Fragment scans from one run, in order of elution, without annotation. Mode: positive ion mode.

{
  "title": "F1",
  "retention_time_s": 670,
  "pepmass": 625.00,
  "m_z": [69.9948, 73.0473, 84.9592, 95.0858, 98.9616, 100.0761, 100.9567, 124.0867, 124.9653, 201.0464, 229.1412, 266.9989, 268.0008, 268.9937, 279.0932, 280.0952, 301.0756, 319.2244, 355.0699, 355.2800, 356.0710, 357.0680, 368.4248, 376.3196, 385.1786, 399.3080, 429.3183, 443.3338, 444.3384, 473.3437, 479.2626, 487.3586, 496.3289, 531.3874, 575.4125, 619.4394],
  "y": [26, 15, 18, 17, 73, 46, 23, 34, 21, 80, 21, 100, 22, 19, 99, 15, 35, 14, 91, 19, 29, 18, 31, 33, 17, 48, 16, 78, 20, 16, 17, 61, 21, 31, 22, 14]
}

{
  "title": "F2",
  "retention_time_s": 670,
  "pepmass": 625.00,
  "m_z": [69.9938, 84.9603, 91.0546, 95.0856, 98.9617, 100.0761, 100.9572, 124.0873, 124.9648, 133.0880, 201.0470, 202.0502, 229.1420, 266.9996, 279.0941, 280.0963, 301.0757, 319.2264, 355.0703, 355.2816, 356.0716, 357.0684, 368.4250, 376.3203, 385.1799, 399.3083, 429.3190, 443.3344, 444.3378, 479.2639, 487.3602, 488.3627, 496.3287, 531.3874, 575.4125, 619.4388],
  "y": [19, 19, 13, 20, 69, 56, 30, 30, 25, 13, 100, 13, 20, 59, 98, 21, 39, 16, 59, 19, 18, 15, 28, 29, 16, 47, 15, 80, 18, 19, 57, 14, 25, 35, 27, 13]
}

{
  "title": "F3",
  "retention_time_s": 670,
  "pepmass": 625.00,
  "m_z": [69.9936, 84.9602, 91.0544, 95.0860, 98.9617, 100.0763, 100.9576, 109.1031, 124.0866, 124.9643, 126.9612, 201.0466, 202.0502, 229.1419, 266.9998, 279.0934, 280.0979, 301.0756, 306.2792, 319.2242, 355.0706, 355.2815, 368.4269, 376.3180, 399.3083, 429.3178, 443.3348, 444.3406, 473.3467, 479.2646, 487.3597, 488.3672, 496.3285, 531.3860, 575.4125, 619.4380],
  "y": [17, 16, 11, 16, 65, 49, 27, 11, 26, 21, 11, 93, 11, 18, 31, 100, 16, 36, 12, 11, 32, 17, 28, 20, 44, 17, 70, 19, 15, 18, 46, 12, 22, 28, 19, 11]
}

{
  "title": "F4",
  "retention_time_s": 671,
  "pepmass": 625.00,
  "m_z": [69.9944, 84.9597, 91.0545, 95.0859, 98.9615, 100.0758, 100.9573, 124.0873, 124.9644, 133.0866, 201.0470, 202.0511, 229.1423, 266.9997, 279.0937, 280.0970, 301.0759, 306.2791, 319.2238, 355.0705, 355.2805, 368.4257, 376.3193, 385.1777, 399.3076, 429.3179, 443.3341, 444.3402, 473.3445, 479.2619, 487.3606, 488.3644, 496.3290, 531.3861, 575.4112, 619.4344],
  "y": [25, 21, 13, 16, 72, 49, 29, 36, 26, 15, 100, 13, 21, 16, 99, 16, 42, 12, 13, 16, 19, 35, 18, 14, 47, 15, 78, 21, 15, 14, 50, 13, 26, 34, 21, 12]
}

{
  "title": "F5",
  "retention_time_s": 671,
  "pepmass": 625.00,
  "m_z": [69.9939, 81.0705, 84.9597, 95.0866, 98.9615, 100.0760, 100.9572, 109.1018, 124.0874, 124.9647, 133.0859, 201.0462, 202.0500, 229.1407, 279.0934, 280.0972, 301.0761, 306.2758, 319.2237, 333.2051, 355.2812, 368.4264, 369.4301, 376.3192, 385.1799, 399.3079, 429.3175, 443.3343, 444.3377, 473.3433, 479.2618, 487.3594, 496.3271, 531.3873, 575.4135, 619.4334],
  "y": [19, 13, 22, 22, 82, 52, 30, 16, 37, 25, 13, 94, 14, 18, 100, 18, 37, 12, 16, 12, 18, 34, 13, 15, 14, 50, 20, 87, 20, 13, 18, 52, 20, 32, 25, 13]
}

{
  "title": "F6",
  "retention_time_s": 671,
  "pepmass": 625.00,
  "m_z": [69.9936, 84.9597, 91.0550, 95.0858, 98.9618, 100.0758, 100.9577, 109.1010, 124.0863, 124.9646, 133.0875, 201.0467, 229.1418, 270.2798, 279.0934, 280.0972, 301.0750, 306.2792, 319.2246, 355.2800, 368.4256, 376.3190, 385.1788, 399.3086, 429.3197, 443.3349, 444.3372, 473.3443, 479.2637, 487.3603, 496.3304, 496.8302, 517.3705, 531.3877, 575.4128, 619.4404],
  "y": [19, 19, 12, 21, 79, 49, 32, 13, 34, 21, 15, 97, 21, 15, 100, 17, 41, 12, 14, 16, 29, 22, 13, 47, 19, 75, 15, 16, 16, 54, 21, 12, 13, 34, 21, 16]
}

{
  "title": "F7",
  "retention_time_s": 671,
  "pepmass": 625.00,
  "m_z": [69.9935, 84.9606, 95.0858, 98.9620, 100.0760, 100.9575, 109.1027, 124.0876, 124.9651, 133.0868, 201.0468, 229.1418, 270.2810, 279.0937, 280.0974, 301.0758, 306.2807, 319.2226, 335.2182, 355.2799, 368.4256, 376.3176, 385.1763, 385.2930, 399.3076, 429.3151, 443.3340, 444.3389, 473.3441, 479.2617, 487.3598, 488.3641, 496.3286, 531.3864, 575.4133, 619.4426],
  "y": [16, 17, 20, 69, 51, 24, 14, 39, 22, 11, 96, 20, 20, 100, 18, 47, 11, 13, 10, 12, 31, 22, 11, 9, 43, 18, 69, 13, 14, 17, 47, 11, 18, 32, 21, 11]
}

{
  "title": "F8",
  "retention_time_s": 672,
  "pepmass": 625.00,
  "m_z": [69.9938, 81.0701, 84.9604, 95.0856, 98.9618, 100.0764, 100.9573, 109.1017, 124.0873, 124.9643, 133.0864, 201.0468, 202.0507, 229.1419, 270.2797, 279.0937, 280.0987, 301.0753, 318.2813, 319.2241, 355.2810, 368.4254, 376.3193, 399.3077, 429.3179, 443.3347, 444.3366, 473.3452, 479.2622, 487.3600, 488.3646, 496.3286, 517.3681, 531.3871, 575.4108, 619.4365],
  "y": [18, 12, 18, 18, 73, 53, 28, 13, 36, 20, 10, 94, 12, 16, 29, 100, 17, 37, 16, 12, 16, 23, 35, 38, 17, 69, 17, 11, 18, 47, 10, 19, 13, 30, 16, 11]
}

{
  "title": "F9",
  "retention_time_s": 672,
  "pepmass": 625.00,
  "m_z": [69.9941, 81.0701, 84.9598, 91.0542, 95.0858, 98.9617, 100.0761, 100.9569, 109.1012, 124.0870, 124.9649, 133.0856, 148.0874, 201.0464, 229.1431, 270.2799, 279.0945, 280.0975, 301.0770, 306.2791, 319.2246, 333.2064, 355.2819, 368.4254, 376.3186, 399.3075, 429.3163, 443.3338, 444.3394, 473.3441, 479.2602, 487.3594, 496.3286, 531.3862, 575.4117, 619.4393],
  "y": [21, 14, 16, 13, 21, 68, 56, 27, 15, 33, 25, 13, 13, 100, 26, 45, 96, 17, 38, 12, 14, 12, 17, 25, 38, 41, 17, 75, 20, 16, 16, 53, 23, 34, 22, 13]
}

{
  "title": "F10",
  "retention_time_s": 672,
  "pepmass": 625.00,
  "m_z": [69.9936, 81.0702, 84.9595, 95.0860, 98.9615, 100.0762, 100.9573, 109.1014, 124.0872, 124.9640, 201.0469, 202.0510, 229.1418, 270.2798, 279.0942, 280.0983, 301.0754, 318.2797, 319.2231, 355.2829, 368.4262, 376.3181, 385.1792, 399.3069, 429.3187, 443.3350, 444.3386, 473.3472, 479.2639, 487.3614, 488.3671, 496.3297, 496.8304, 531.3874, 575.4144, 619.4406],
  "y": [20, 11, 17, 18, 68, 50, 25, 12, 38, 16, 88, 11, 23, 53, 100, 21, 34, 11, 13, 14, 28, 39, 10, 38, 15, 70, 19, 16, 20, 48, 11, 20, 10, 24, 16, 13]
}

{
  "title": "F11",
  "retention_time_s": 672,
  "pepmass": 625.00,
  "m_z": [69.9939, 81.0706, 84.9597, 91.0546, 95.0863, 98.9620, 100.0763, 100.9575, 109.1015, 124.0881, 124.9648, 201.0468, 202.0492, 229.1418, 270.2800, 279.0936, 280.0965, 301.0757, 319.2258, 355.2817, 368.4256, 376.3180, 399.3087, 400.3123, 429.3188, 443.3338, 444.3349, 473.3452, 479.2641, 487.3596, 488.3636, 496.3310, 517.3705, 531.3868, 575.4139, 619.4402],
  "y": [19, 12, 17, 15, 24, 63, 50, 26, 12, 36, 21, 92, 11, 18, 50, 100, 14, 38, 14, 17, 24, 35, 41, 10, 18, 71, 15, 16, 18, 46, 12, 22, 12, 29, 17, 17]
}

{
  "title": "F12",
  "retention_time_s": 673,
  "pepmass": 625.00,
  "m_z": [69.9941, 81.0707, 84.9598, 95.0844, 98.9618, 100.0764, 100.9572, 109.1017, 124.0875, 124.9651, 133.0863, 201.0471, 229.1416, 270.2798, 279.0938, 280.0970, 301.0755, 306.2809, 319.2224, 355.2842, 368.4253, 376.3190, 385.1807, 399.3080, 429.3196, 443.3338, 444.3358, 473.3435, 479.2622, 487.3598, 488.3634, 496.3321, 517.3690, 531.3873, 575.4155, 619.4396],
  "y": [17, 13, 15, 15, 73, 47, 25, 15, 34, 22, 11, 86, 16, 48, 100, 15, 38, 11, 12, 18, 25, 28, 12, 36, 15, 62, 11, 16, 16, 45, 11, 16, 10, 31, 17, 11]
}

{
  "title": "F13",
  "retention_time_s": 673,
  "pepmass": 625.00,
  "m_z": [69.9945, 81.0707, 84.9603, 95.0863, 98.9616, 100.0758, 100.9571, 109.1018, 124.0871, 124.9649, 201.0469, 202.0514, 229.1422, 270.2796, 276.1744, 279.0944, 280.0963, 301.0750, 305.2480, 318.2800, 319.2242, 355.2827, 368.4252, 376.3198, 399.3089, 429.2638, 429.3178, 443.3333, 444.3378, 473.3459, 479.2630, 487.3601, 488.3647, 496.3288, 531.3873, 575.4141],
  "y": [18, 11, 16, 23, 60, 43, 19, 12, 34, 19, 91, 12, 17, 37, 11, 100, 15, 36, 10, 10, 12, 12, 23, 15, 35, 9, 12, 59, 15, 16, 14, 38, 10, 14, 24, 16]
}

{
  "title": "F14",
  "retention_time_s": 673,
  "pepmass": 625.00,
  "m_z": [69.9941, 81.0705, 84.9612, 91.0544, 95.0858, 98.9618, 100.0760, 100.9568, 109.1024, 124.0875, 124.9649, 133.0863, 201.0469, 229.1419, 270.2794, 276.1751, 279.0941, 280.0970, 301.0758, 305.2436, 319.2266, 355.2794, 368.4259, 376.3196, 399.3091, 429.3156, 443.3351, 444.3388, 473.3466, 479.2622, 487.3636, 488.3653, 496.3282, 531.3876, 575.4125, 619.4423],
  "y": [20, 13, 17, 12, 22, 64, 46, 24, 16, 36, 19, 10, 83, 17, 24, 11, 100, 17, 42, 10, 14, 11, 24, 10, 37, 10, 60, 13, 16, 14, 44, 10, 10, 25, 15, 11]
}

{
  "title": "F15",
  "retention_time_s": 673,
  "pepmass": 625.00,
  "m_z": [69.9938, 81.0700, 84.9601, 95.0859, 98.9615, 100.0757, 100.9573, 109.1014, 124.0877, 124.9647, 133.0857, 201.0466, 202.0506, 229.1407, 270.2794, 276.1756, 279.0934, 280.0975, 301.0756, 319.2239, 355.2831, 368.4239, 385.1796, 399.3092, 420.3552, 429.3194, 443.3337, 444.3374, 473.3450, 479.2642, 487.3606, 488.3639, 496.3273, 531.3872, 575.4109, 619.4392],
  "y": [16, 14, 14, 24, 67, 50, 23, 17, 36, 23, 11, 88, 11, 15, 20, 21, 100, 18, 40, 13, 13, 24, 14, 39, 14, 15, 59, 14, 14, 18, 47, 16, 11, 29, 18, 11]
}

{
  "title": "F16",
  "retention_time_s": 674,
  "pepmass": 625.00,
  "m_z": [69.9936, 81.0701, 84.9595, 91.0539, 95.0863, 98.9617, 100.0759, 100.9575, 109.1017, 124.0875, 124.9652, 133.0855, 201.0466, 229.1417, 276.1750, 279.0941, 280.0966, 301.0761, 305.2450, 319.2237, 355.2829, 368.4258, 385.1782, 399.3091, 429.3163, 443.3341, 444.3373, 473.3437, 479.2630, 487.3607, 488.3644, 496.3278, 512.5038, 531.3877, 575.4123, 619.4413],
  "y": [21, 14, 13, 12, 22, 67, 45, 20, 14, 32, 21, 14, 94, 19, 30, 100, 16, 41, 12, 14, 16, 22, 14, 43, 13, 64, 13, 14, 16, 41, 12, 12, 20, 23, 16, 14]
}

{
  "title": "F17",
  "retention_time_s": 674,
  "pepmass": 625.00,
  "m_z": [69.9945, 81.0705, 84.9600, 91.0548, 95.0859, 98.9620, 100.0762, 100.9566, 109.1019, 124.0868, 124.9648, 201.0468, 229.1415, 256.2638, 276.1750, 279.0936, 280.0983, 283.2647, 301.0763, 319.2246, 368.4246, 385.1783, 399.3079, 429.3188, 443.3353, 444.3380, 473.3442, 479.2644, 487.3616, 488.3648, 496.3296, 512.5027, 513.5085, 531.3869, 575.4164, 619.4388],
  "y": [21, 16, 13, 12, 22, 71, 52, 23, 19, 28, 21, 91, 19, 12, 36, 100, 19, 14, 43, 14, 21, 21, 40, 20, 68, 14, 12, 18, 43, 12, 13, 36, 13, 28, 17, 13]
}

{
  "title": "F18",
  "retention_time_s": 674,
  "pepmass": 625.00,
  "m_z": [69.9948, 81.0700, 84.9610, 91.0560, 95.0856, 98.9619, 100.0764, 100.9569, 109.1020, 124.0868, 124.9656, 201.0470, 229.1420, 256.2646, 276.1749, 277.1776, 279.0944, 280.0966, 283.2632, 301.0763, 319.2238, 355.2823, 368.4262, 385.1806, 399.3089, 429.3168, 443.3355, 444.3388, 473.3451, 479.2644, 487.3608, 512.5038, 513.5080, 531.3849, 575.4126, 619.4425],
  "y": [22, 10, 12, 10, 19, 56, 41, 20, 12, 29, 22, 76, 18, 18, 38, 11, 100, 14, 13, 37, 12, 11, 20, 20, 34, 12, 55, 13, 13, 15, 40, 49, 16, 23, 13, 10]
}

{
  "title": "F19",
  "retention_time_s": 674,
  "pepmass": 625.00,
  "m_z": [69.9943, 81.0705, 84.9599, 91.0540, 95.0864, 98.9617, 100.0765, 100.9576, 109.1008, 124.0875, 124.9648, 201.0467, 229.1415, 256.2638, 276.1747, 277.1763, 279.0943, 280.0984, 283.2643, 301.0755, 319.2250, 355.2807, 368.4241, 385.1781, 399.3077, 429.3195, 443.3347, 444.3377, 473.3441, 479.2631, 487.3597, 512.5032, 513.5065, 531.3860, 575.4128, 619.4380],
  "y": [23, 14, 17, 15, 23, 71, 59, 28, 14, 37, 25, 96, 20, 24, 56, 15, 100, 19, 25, 39, 14, 14, 26, 28, 46, 21, 68, 15, 15, 18, 46, 86, 30, 30, 18, 16]
}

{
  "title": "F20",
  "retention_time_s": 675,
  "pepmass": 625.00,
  "m_z": [69.9944, 84.9599, 95.0850, 98.9615, 100.0758, 100.9573, 109.1013, 124.0872, 124.9649, 201.0467, 202.0511, 229.1410, 256.2635, 276.1753, 277.1781, 279.0938, 280.0964, 283.2640, 301.0747, 319.2243, 355.2810, 368.4250, 385.1790, 399.3080, 429.3184, 443.3341, 444.3404, 473.3442, 479.2611, 487.3601, 488.3640, 512.5033, 513.5081, 531.3866, 575.4142, 619.4376],
  "y": [22, 19, 20, 67, 56, 30, 15, 38, 22, 90, 12, 17, 28, 55, 13, 100, 18, 19, 36, 14, 13, 25, 27, 39, 17, 70, 16, 12, 15, 43, 13, 87, 22, 30, 21, 12]
}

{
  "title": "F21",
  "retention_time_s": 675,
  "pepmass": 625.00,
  "m_z": [69.9941, 84.9601, 95.0858, 98.9619, 100.0764, 100.9573, 109.1013, 124.0871, 124.9647, 201.0469, 202.0503, 229.1409, 256.2637, 270.2811, 276.1752, 277.1779, 279.0938, 280.0986, 283.2632, 301.0763, 319.2255, 355.2823, 368.4257, 385.1786, 399.3069, 429.3166, 443.3344, 444.3376, 479.2624, 487.3602, 488.3665, 512.5034, 513.5078, 531.3869, 575.4140, 619.4405],
  "y": [18, 14, 17, 64, 48, 26, 15, 42, 21, 99, 12, 20, 21, 15, 46, 13, 100, 16, 18, 40, 13, 13, 23, 27, 36, 15, 59, 12, 18, 42, 12, 75, 27, 24, 20, 14]
}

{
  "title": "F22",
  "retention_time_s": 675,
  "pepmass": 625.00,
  "m_z": [69.9931, 84.9600, 95.0854, 98.9619, 100.0759, 100.9573, 109.1012, 124.0873, 124.9648, 133.0873, 201.0466, 229.1414, 232.0753, 256.2632, 270.2798, 276.1747, 279.0938, 280.0964, 283.2642, 301.0752, 306.2788, 319.2255, 355.2809, 368.4261, 385.1779, 399.3082, 429.3175, 443.3346, 444.3387, 473.3439, 479.2653, 487.3596, 512.5051, 513.5071, 531.3868, 575.4146],
  "y": [16, 13, 17, 68, 50, 26, 12, 36, 21, 13, 84, 18, 11, 16, 25, 36, 100, 18, 17, 39, 10, 15, 14, 22, 28, 36, 18, 65, 14, 15, 15, 38, 59, 17, 26, 14]
}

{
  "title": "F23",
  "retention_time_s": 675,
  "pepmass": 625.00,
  "m_z": [69.9941, 84.9601, 95.0848, 98.9617, 100.0761, 100.9573, 109.1019, 124.0875, 124.9648, 133.0871, 158.1555, 201.0464, 229.1413, 256.2649, 270.2799, 276.1760, 279.0941, 280.0963, 283.2617, 301.0759, 319.2256, 355.2828, 368.4244, 385.1788, 399.3074, 429.3171, 443.3341, 444.3373, 473.3453, 479.2639, 487.3607, 488.3655, 512.5052, 513.5058, 531.3867, 575.4106],
  "y": [17, 14, 17, 58, 49, 25, 11, 34, 21, 10, 14, 91, 20, 11, 42, 25, 100, 15, 12, 37, 12, 15, 21, 29, 35, 16, 58, 14, 14, 17, 41, 11, 41, 12, 26, 16]
}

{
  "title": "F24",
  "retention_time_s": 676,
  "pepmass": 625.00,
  "m_z": [69.9944, 84.9600, 91.0545, 95.0860, 98.9618, 100.0759, 100.9575, 124.0875, 124.9658, 133.0869, 148.0874, 158.1542, 201.0469, 229.1425, 256.2646, 270.2799, 276.1764, 279.0938, 280.0986, 283.2639, 301.0764, 319.2258, 333.2041, 368.4263, 385.1778, 399.3073, 429.3207, 443.3345, 444.3401, 473.3429, 479.2610, 487.3616, 512.5051, 531.3867, 575.4116, 619.4401],
  "y": [20, 14, 11, 14, 58, 44, 25, 33, 22, 12, 10, 20, 98, 20, 11, 57, 18, 100, 23, 11, 39, 14, 10, 19, 29, 33, 18, 56, 13, 14, 13, 44, 33, 21, 16, 10]
}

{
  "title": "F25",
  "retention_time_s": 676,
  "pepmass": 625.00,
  "m_z": [69.9940, 81.0714, 84.9598, 95.0865, 98.9619, 100.0764, 100.9580, 124.0876, 124.9658, 133.0858, 158.1539, 201.0473, 202.0502, 229.1422, 270.2796, 271.2834, 276.1744, 279.0938, 280.0986, 301.0758, 319.2242, 355.2806, 368.4258, 385.1790, 385.2942, 399.3079, 429.3159, 443.3345, 444.3368, 473.3440, 479.2646, 487.3613, 488.3637, 512.5037, 531.3889, 575.4127],
  "y": [20, 12, 15, 15, 67, 48, 25, 35, 22, 12, 29, 98, 11, 19, 78, 16, 13, 100, 20, 38, 15, 12, 24, 40, 12, 37, 17, 62, 13, 17, 18, 43, 12, 25, 28, 17]
}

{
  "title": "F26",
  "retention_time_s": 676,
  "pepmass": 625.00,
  "m_z": [69.9935, 84.9598, 91.0543, 95.0857, 98.9619, 100.0763, 100.9573, 124.0868, 124.9651, 133.0867, 148.0882, 158.1550, 201.0471, 202.0519, 229.1409, 270.2797, 271.2820, 279.0945, 280.0987, 301.0755, 318.2777, 319.2246, 355.2809, 368.4253, 385.1792, 399.3088, 420.3577, 429.3189, 443.3351, 473.3454, 479.2609, 487.3612, 512.5048, 517.3707, 531.3871, 575.4131],
  "y": [16, 14, 10, 11, 61, 49, 22, 33, 22, 11, 11, 35, 100, 12, 16, 84, 13, 95, 17, 35, 12, 11, 10, 18, 38, 33, 14, 16, 53, 13, 12, 36, 16, 10, 23, 16]
}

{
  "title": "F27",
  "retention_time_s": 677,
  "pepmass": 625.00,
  "m_z": [69.9942, 84.9603, 91.0552, 95.0865, 98.9622, 100.0758, 100.9569, 109.1023, 124.0879, 124.9648, 133.0856, 158.1544, 201.0469, 229.1419, 270.2798, 271.2829, 279.0942, 280.0968, 301.0764, 319.2252, 355.2832, 368.4260, 385.1793, 399.3083, 420.3574, 429.3183, 443.3349, 444.3370, 473.3462, 479.2627, 487.3619, 512.5046, 517.3676, 531.3865, 575.4104, 619.4395],
  "y": [17, 14, 11, 15, 66, 52, 26, 10, 36, 22, 11, 37, 90, 18, 100, 18, 90, 16, 37, 14, 13, 19, 34, 37, 27, 19, 60, 14, 14, 15, 41, 18, 12, 22, 16, 12]
}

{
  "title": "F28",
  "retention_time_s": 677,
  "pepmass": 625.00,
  "m_z": [69.9941, 84.9604, 91.0541, 95.0870, 98.9618, 100.0759, 100.9575, 124.0866, 124.9652, 158.1537, 201.0470, 229.1426, 270.2796, 271.2833, 279.0938, 280.0990, 301.0760, 319.2264, 355.2801, 368.4262, 376.3190, 385.1796, 399.3078, 420.3562, 421.3601, 429.3169, 443.3347, 444.3361, 473.3437, 479.2619, 487.3615, 488.3625, 512.5035, 531.3864, 563.4277, 575.4137],
  "y": [17, 16, 12, 15, 63, 49, 28, 33, 24, 28, 99, 19, 100, 16, 99, 20, 42, 13, 15, 20, 22, 46, 35, 58, 14, 18, 60, 12, 16, 15, 45, 11, 16, 23, 16, 15]
}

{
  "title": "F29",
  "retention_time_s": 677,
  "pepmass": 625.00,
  "m_z": [69.9940, 84.9596, 91.0547, 95.0859, 98.9621, 100.0763, 100.9571, 124.0872, 124.9657, 158.1539, 201.0468, 202.0501, 229.1410, 270.2791, 279.0945, 280.0978, 301.0753, 319.2255, 355.2820, 368.4242, 376.3194, 385.1790, 399.3090, 420.3566, 421.3611, 429.3170, 443.3342, 444.3386, 473.3479, 479.2663, 487.3610, 488.3650, 517.3704, 531.3864, 575.4141, 619.4424],
  "y": [17, 13, 10, 12, 57, 45, 19, 33, 19, 22, 90, 11, 17, 64, 100, 16, 34, 10, 11, 18, 31, 35, 32, 74, 23, 14, 50, 11, 13, 14, 33, 12, 13, 21, 14, 11]
}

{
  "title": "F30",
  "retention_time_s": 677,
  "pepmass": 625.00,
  "m_z": [69.9936, 84.9604, 91.0545, 95.0861, 98.9617, 100.0762, 100.9570, 124.0877, 124.9651, 158.1548, 201.0464, 229.1414, 270.2797, 279.0944, 280.0964, 301.0752, 319.2247, 355.2824, 368.4262, 376.3190, 377.3207, 385.1791, 399.3075, 420.3560, 421.3596, 429.3223, 443.3336, 444.3392, 473.3449, 479.2630, 487.3599, 488.3656, 531.3879, 563.4290, 575.4137, 619.4405],
  "y": [13, 12, 10, 11, 51, 40, 19, 30, 17, 14, 74, 17, 39, 78, 15, 32, 11, 11, 14, 52, 11, 33, 25, 100, 28, 9, 43, 11, 10, 13, 30, 9, 20, 8, 11, 9]
}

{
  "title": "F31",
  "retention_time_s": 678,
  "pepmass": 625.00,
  "m_z": [69.9928, 84.9608, 95.0856, 98.9618, 98.9848, 100.0760, 100.9574, 124.0874, 124.9652, 133.0860, 201.0469, 202.0497, 229.1406, 270.2807, 279.0940, 280.0972, 301.0757, 319.2240, 355.2830, 368.4250, 376.3192, 377.3224, 385.1792, 396.4583, 399.3084, 420.3564, 421.3599, 429.3185, 443.3342, 444.3396, 473.3462, 479.2640, 487.3611, 488.3663, 531.3890, 575.4149],
  "y": [7, 9, 7, 46, 7, 31, 18, 23, 15, 7, 68, 7, 14, 16, 80, 13, 29, 7, 9, 10, 78, 15, 28, 8, 22, 100, 25, 11, 40, 10, 9, 12, 28, 8, 16, 9]
}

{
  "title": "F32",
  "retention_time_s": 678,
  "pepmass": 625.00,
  "m_z": [69.9939, 84.9599, 95.0864, 98.9620, 100.0762, 100.9571, 109.1018, 124.0878, 124.9649, 201.0467, 229.1422, 270.2810, 279.0938, 280.0969, 301.0760, 319.2258, 335.2210, 355.2840, 368.4285, 376.3199, 377.3224, 385.1782, 396.4578, 399.3080, 420.3564, 421.3587, 427.2465, 429.2637, 429.3191, 443.3344, 444.3370, 473.3458, 479.2642, 487.3617, 531.3856, 575.4132],
  "y": [17, 12, 13, 56, 45, 21, 10, 30, 19, 83, 17, 17, 81, 15, 29, 11, 10, 11, 17, 99, 22, 34, 10, 27, 100, 26, 11, 9, 12, 46, 10, 14, 13, 33, 20, 15]
}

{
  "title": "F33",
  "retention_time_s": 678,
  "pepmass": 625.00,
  "m_z": [69.9938, 84.9594, 91.0549, 95.0848, 98.9625, 100.0761, 100.9581, 109.1025, 124.0875, 124.9647, 148.0868, 201.0466, 229.1417, 270.2797, 279.0940, 280.0973, 301.0759, 301.1411, 319.2244, 355.2830, 368.4232, 376.3188, 377.3220, 385.1780, 396.4557, 399.3073, 420.3554, 421.3572, 427.2455, 429.3181, 443.3341, 444.3382, 479.2607, 487.3589, 531.3851, 575.4121],
  "y": [18, 13, 11, 10, 61, 47, 26, 10, 28, 19, 12, 85, 19, 14, 80, 13, 33, 11, 12, 10, 13, 100, 23, 37, 12, 32, 82, 18, 22, 13, 52, 11, 14, 32, 25, 13]
}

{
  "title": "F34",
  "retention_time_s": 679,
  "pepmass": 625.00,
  "m_z": [69.9935, 84.9604, 95.0861, 98.9612, 100.0760, 100.9577, 124.0875, 124.9651, 133.0865, 201.0466, 202.0505, 229.1423, 270.2809, 279.0936, 280.0974, 301.0756, 301.1414, 319.2249, 368.4246, 376.3187, 377.3209, 385.1793, 396.4592, 399.3084, 420.3566, 421.3599, 427.2464, 429.2612, 429.3206, 443.3338, 444.3375, 473.3465, 479.2614, 487.3613, 531.3851, 575.4139],
  "y": [18, 12, 13, 50, 44, 22, 34, 18, 11, 100, 13, 18, 15, 99, 17, 38, 15, 11, 13, 81, 16, 39, 16, 32, 47, 12, 27, 12, 15, 54, 14, 13, 13, 35, 23, 12]
}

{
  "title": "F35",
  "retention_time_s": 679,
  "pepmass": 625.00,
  "m_z": [69.9945, 91.0546, 95.0859, 98.9617, 100.0763, 100.9573, 124.0873, 124.9651, 148.0867, 201.0470, 202.0506, 229.1415, 270.2795, 279.0939, 280.0980, 301.0760, 301.1405, 355.2817, 368.4251, 376.3192, 377.3237, 385.1789, 396.4582, 399.3094, 420.3570, 427.2451, 429.3185, 443.3337, 444.3375, 473.3434, 479.2636, 487.3612, 488.3650, 517.3718, 531.3855, 575.4154],
  "y": [19, 12, 12, 62, 52, 26, 36, 27, 11, 100, 12, 21, 16, 98, 20, 38, 23, 13, 19, 65, 12, 38, 18, 35, 32, 34, 16, 53, 15, 16, 16, 43, 11, 12, 23, 18]
}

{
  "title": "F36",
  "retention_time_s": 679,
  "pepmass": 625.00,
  "m_z": [69.9941, 84.9605, 91.0535, 95.0851, 98.9616, 100.0764, 100.9575, 124.0873, 124.9651, 133.0873, 201.0468, 229.1422, 270.2799, 279.0936, 280.0973, 301.0749, 301.1434, 319.2245, 355.2820, 368.4247, 376.3194, 385.1786, 396.4574, 399.3079, 404.3513, 420.3557, 427.2469, 429.3185, 443.3337, 444.3375, 473.3476, 479.2641, 487.3603, 531.3865, 575.4125, 619.4346],
  "y": [20, 14, 11, 13, 58, 51, 25, 32, 20, 12, 91, 21, 17, 100, 17, 31, 28, 10, 11, 17, 39, 34, 17, 38, 9, 17, 45, 18, 52, 11, 17, 12, 37, 21, 16, 11]
}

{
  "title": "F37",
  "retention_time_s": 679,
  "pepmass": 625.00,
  "m_z": [69.9937, 84.9598, 91.0544, 95.0851, 98.9622, 100.0759, 100.9581, 124.0870, 124.9651, 201.0470, 202.0498, 229.1421, 270.2791, 279.0944, 280.0977, 301.0760, 301.1414, 319.2260, 355.2805, 368.4257, 376.3186, 385.1782, 396.4562, 399.3084, 427.2448, 429.3180, 443.3338, 444.3384, 473.3438, 479.2644, 487.3608, 517.3701, 531.3873, 538.5198, 575.4131, 619.4401],
  "y": [13, 11, 13, 10, 60, 44, 24, 34, 18, 94, 10, 17, 14, 100, 18, 41, 23, 15, 11, 18, 18, 30, 13, 29, 38, 17, 52, 10, 16, 16, 37, 10, 19, 13, 15, 9]
}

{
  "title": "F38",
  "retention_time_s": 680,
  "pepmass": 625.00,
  "m_z": [69.9939, 84.9601, 95.0855, 98.9618, 100.0760, 100.9572, 124.0878, 124.9648, 126.9612, 133.0873, 201.0467, 229.1411, 270.2793, 279.0939, 280.0979, 301.0759, 301.1414, 319.2254, 355.2807, 368.4268, 369.2939, 376.3203, 385.1786, 396.4565, 399.3088, 427.2464, 429.3195, 443.3338, 444.3390, 473.3433, 479.2635, 487.3619, 517.3710, 531.3867, 538.5209, 575.4144],
  "y": [17, 12, 12, 60, 46, 24, 41, 20, 11, 11, 100, 16, 16, 99, 17, 36, 18, 13, 12, 15, 11, 17, 31, 14, 32, 32, 15, 49, 11, 13, 17, 41, 11, 21, 21, 18]
}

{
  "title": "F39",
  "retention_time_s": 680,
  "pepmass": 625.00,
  "m_z": [69.9935, 84.9598, 91.0548, 98.9621, 100.0757, 100.9575, 124.0870, 124.9653, 133.0857, 148.0884, 201.0468, 229.1407, 270.2804, 279.0935, 280.0985, 301.0753, 301.1420, 319.2248, 355.2822, 368.4258, 369.2994, 376.3184, 385.1789, 396.4579, 399.3078, 427.2463, 429.3170, 443.3338, 444.3401, 473.3469, 479.2625, 487.3600, 531.3857, 538.5195, 575.4141, 619.4380],
  "y": [18, 14, 11, 67, 48, 23, 38, 21, 11, 12, 100, 21, 12, 97, 15, 38, 17, 13, 12, 13, 21, 24, 27, 13, 35, 25, 19, 55, 15, 12, 15, 38, 19, 24, 14, 12]
}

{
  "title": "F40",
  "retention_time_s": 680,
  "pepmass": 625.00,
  "m_z": [69.9937, 84.9597, 95.0854, 98.9616, 100.0764, 100.9572, 124.0865, 124.9654, 201.0467, 202.0500, 229.1409, 270.2802, 279.0942, 280.0967, 301.0758, 319.2237, 325.2710, 355.2811, 368.4239, 369.2974, 376.3182, 377.3220, 385.1785, 396.4559, 399.3084, 413.3229, 427.2471, 429.3188, 443.3339, 473.3429, 479.2634, 481.3142, 487.3609, 531.3876, 538.5192, 575.4119],
  "y": [16, 12, 14, 58, 51, 22, 32, 19, 85, 10, 19, 11, 100, 16, 36, 14, 10, 11, 14, 36, 34, 12, 30, 11, 29, 12, 15, 13, 48, 15, 14, 10, 36, 22, 26, 14]
}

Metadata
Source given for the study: cover crops
Method: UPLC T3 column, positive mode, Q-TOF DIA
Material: root exudate
Setting: hydroponic
Dataset: CoverCrop RootExudates LCMS/MS DIA
